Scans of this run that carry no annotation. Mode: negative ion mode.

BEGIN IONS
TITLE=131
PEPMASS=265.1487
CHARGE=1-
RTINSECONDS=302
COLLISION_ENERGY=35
246.7784 100
220.9529 78
218.8882 30
234.8140 14
96.9796 14
247.9500 9
236.7616 6
203.1402 5
244.7834 4
223.8823 3
END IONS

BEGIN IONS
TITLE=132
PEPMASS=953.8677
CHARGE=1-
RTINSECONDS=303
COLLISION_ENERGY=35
938.0795 100
907.4459 79
923.3554 60
667.8527 52
917.3154 43
854.1384 43
700.0239 43
931.0726 36
943.1415 36
934.9620 32
870.0381 28
894.7125 28
803.6288 23
776.4492 23
691.3215 19
864.3918 17
805.9389 15
END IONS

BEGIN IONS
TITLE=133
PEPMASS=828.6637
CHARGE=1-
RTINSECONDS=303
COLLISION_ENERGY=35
810.4540 100
778.6959 58
775.1853 46
782.5261 46
738.4373 34
658.1638 31
541.3010 28
724.3572 22
811.1088 16
803.2891 10
END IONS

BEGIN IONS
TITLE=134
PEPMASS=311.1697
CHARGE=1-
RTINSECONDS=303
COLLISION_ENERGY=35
267.1268 100
183.0498 96
292.8315 94
268.0100 26
297.2585 24
279.1232 24
291.2372 20
298.8542 17
197.1346 14
302.0169 12
95.0944 11
249.2868 9
247.1306 9
127.0448 8
164.9391 7
151.1289 7
296.1469 6
295.2640 6
238.0140 6
236.8668 6
270.1310 5
255.2377 4
END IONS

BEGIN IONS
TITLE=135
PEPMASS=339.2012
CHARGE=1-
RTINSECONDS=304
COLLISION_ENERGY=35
295.0113 100
294.3408 55
295.9807 49
279.1438 38
183.1180 31
292.9615 30
277.1327 28
320.8238 23
250.0432 13
250.8875 10
270.8927 10
311.2587 10
252.1248 10
265.7375 8
283.0281 8
265.1224 7
308.2258 7
316.9410 7
321.7812 4
147.0925 4
197.1013 4
281.8505 3
END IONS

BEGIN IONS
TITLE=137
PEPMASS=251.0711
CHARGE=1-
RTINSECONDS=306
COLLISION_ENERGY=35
232.8306 100
206.9756 57
205.0703 30
207.9655 8
155.2023 7
221.0588 7
163.0369 6
120.8755 5
222.9960 5
222.2134 3
END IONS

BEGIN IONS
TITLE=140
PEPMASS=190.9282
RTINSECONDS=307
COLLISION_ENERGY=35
146.9167 100
126.9263 8
173.1276 8
86.9922 4
84.9136 4
END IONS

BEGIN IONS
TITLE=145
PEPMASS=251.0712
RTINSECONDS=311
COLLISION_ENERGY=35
232.8893 100
206.8319 42
205.0096 29
179.1719 14
233.9767 11
222.9876 8
137.1380 5
235.0107 4
134.9541 4
181.0666 4
190.9572 4
193.0934 3
221.1126 3
END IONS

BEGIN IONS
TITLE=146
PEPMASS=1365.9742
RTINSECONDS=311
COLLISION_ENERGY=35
1106.2366 100
1206.1704 59
1205.5046 41
END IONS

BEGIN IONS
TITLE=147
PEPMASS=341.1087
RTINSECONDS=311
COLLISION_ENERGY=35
296.9562 100
179.0458 83
322.8880 47
295.1226 31
112.9388 17
183.1665 9
161.1832 9
297.9643 8
100.8601 6
312.6821 6
229.0863 6
310.9352 6
164.0612 5
251.0075 4
281.3078 4
324.0067 4
295.8795 4
199.0318 4
135.0031 3
END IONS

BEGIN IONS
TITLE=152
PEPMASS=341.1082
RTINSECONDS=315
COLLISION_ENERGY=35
296.9437 100
178.9019 82
294.9167 57
281.1072 23
298.1279 21
322.8987 18
296.2779 16
112.9874 11
119.1019 11
250.8318 7
252.9314 7
142.9719 7
273.0781 6
267.2068 5
130.9969 4
326.2877 4
305.8822 4
256.7764 4
311.7448 4
164.0689 3
268.8045 3
323.9801 3
END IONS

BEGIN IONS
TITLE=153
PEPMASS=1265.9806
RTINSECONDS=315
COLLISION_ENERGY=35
1105.9836 100
905.9247 17
1005.8077 3
END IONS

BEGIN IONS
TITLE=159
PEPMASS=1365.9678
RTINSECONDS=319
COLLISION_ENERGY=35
1206.0127 100
1105.7592 72
1339.7710 48
1299.8124 33
1345.7007 28
570.1019 14
END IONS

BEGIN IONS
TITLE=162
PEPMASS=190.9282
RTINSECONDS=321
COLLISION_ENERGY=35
146.9359 100
127.1151 8
172.9764 7
85.0374 4
93.0294 4
END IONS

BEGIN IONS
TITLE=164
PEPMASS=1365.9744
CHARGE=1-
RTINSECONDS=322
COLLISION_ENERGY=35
1205.8630 100
1105.9502 42
END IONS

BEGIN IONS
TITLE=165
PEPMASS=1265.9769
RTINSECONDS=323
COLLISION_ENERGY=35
1106.0178 100
1006.0707 17
1169.0566 9
1129.6694 6
END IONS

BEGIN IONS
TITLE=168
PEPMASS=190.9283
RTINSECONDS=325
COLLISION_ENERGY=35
146.8969 100
173.0643 7
127.1132 5
111.0884 5
85.0428 4
END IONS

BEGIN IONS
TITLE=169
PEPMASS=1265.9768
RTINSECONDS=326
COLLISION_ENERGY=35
1106.1044 100
1209.9927 31
1005.8232 10
1151.3392 8
1134.2225 6
953.8361 5
END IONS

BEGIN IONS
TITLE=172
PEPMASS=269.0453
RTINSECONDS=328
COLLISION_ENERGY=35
225.1317 100
222.9557 75
250.9473 37
201.1341 26
149.0297 23
151.0782 17
183.0757 16
197.2235 14
226.0087 12
181.1571 10
227.2310 10
241.0085 9
223.8841 8
202.0592 4
159.1152 3
END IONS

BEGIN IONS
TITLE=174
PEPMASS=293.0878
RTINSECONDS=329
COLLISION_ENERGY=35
248.9953 100
161.0937 73
130.9306 33
202.9714 32
236.0352 29
173.0479 20
262.9061 19
221.1039 19
233.0777 18
251.1685 15
142.9229 14
265.0995 11
246.9875 10
163.1381 9
110.9333 9
249.9841 7
219.1311 6
275.1388 6
124.8959 6
264.0583 6
203.8102 6
251.9327 6
207.0966 5
237.1427 5
114.9244 4
174.8339 3
200.2159 3
END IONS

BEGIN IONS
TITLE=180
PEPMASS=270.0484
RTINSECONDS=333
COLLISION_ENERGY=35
225.1891 100
226.1782 66
224.0732 39
251.9997 23
227.1901 21
201.1413 17
202.1658 16
149.0091 16
181.0151 14
253.0496 11
239.9482 11
183.1177 9
228.1235 9
179.9573 6
185.1305 6
106.9566 5
208.2366 5
144.9195 5
234.1021 4
101.0670 4
150.0033 4
223.0948 3
108.1120 3
184.2335 3
205.7796 3
END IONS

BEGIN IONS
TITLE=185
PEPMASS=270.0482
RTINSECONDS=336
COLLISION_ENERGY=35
225.0828 100
226.1044 93
224.0326 41
151.1427 33
180.9457 31
210.2543 28
226.9373 12
181.9451 11
202.0357 11
228.0892 11
150.1716 10
203.1452 9
197.1617 9
169.9806 7
200.9605 7
151.9851 6
182.9187 5
END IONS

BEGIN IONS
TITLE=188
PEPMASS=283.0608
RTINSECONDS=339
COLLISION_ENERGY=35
268.1024 100
238.8228 10
236.8673 8
264.7617 7
255.0829 3
END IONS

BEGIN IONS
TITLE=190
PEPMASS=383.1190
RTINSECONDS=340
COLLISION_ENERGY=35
341.2622 100
323.3045 34
336.9776 31
179.0652 29
338.9113 21
364.9206 12
374.1297 5
368.3544 5
293.9199 5
159.1025 4
267.1998 4
290.9566 3
END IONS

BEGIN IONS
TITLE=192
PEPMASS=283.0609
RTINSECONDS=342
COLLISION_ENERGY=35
268.0671 100
239.0256 21
265.1675 13
254.7570 5
208.9683 3
END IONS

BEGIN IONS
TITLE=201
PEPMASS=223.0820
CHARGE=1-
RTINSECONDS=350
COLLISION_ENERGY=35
163.1289 100
END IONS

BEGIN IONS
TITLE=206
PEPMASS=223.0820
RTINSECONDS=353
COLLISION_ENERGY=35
163.1049 100
205.1489 5
END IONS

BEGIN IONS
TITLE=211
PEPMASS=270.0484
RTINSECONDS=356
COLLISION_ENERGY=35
226.1926 100
225.1253 53
242.1863 46
252.1008 45
224.1083 27
202.1656 23
149.1400 17
149.9396 16
200.9934 12
180.0272 9
256.0176 9
205.9782 8
181.0032 8
223.0676 8
151.9056 7
222.1880 6
158.9628 6
102.9970 5
207.0197 5
209.9500 5
END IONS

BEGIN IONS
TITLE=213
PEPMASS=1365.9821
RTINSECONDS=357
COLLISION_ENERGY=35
1205.8516 100
1331.1973 37
1105.8325 26
1217.3055 17
1005.3922 16
1319.0961 15
1344.8784 7
END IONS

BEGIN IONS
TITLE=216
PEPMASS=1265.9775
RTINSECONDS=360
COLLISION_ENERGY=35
1106.0353 100
905.7078 11
1006.0568 8
1129.3779 4
END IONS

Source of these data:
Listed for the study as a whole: Petroselinum crispum, blank sample
Mass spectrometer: LTQ-FT (Thermo Fisher Scientific)
Sample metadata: organism: Petroselinum crispum; tissue: shoot; cultivar: Paramount
Title: LC-MS analysis of parsley
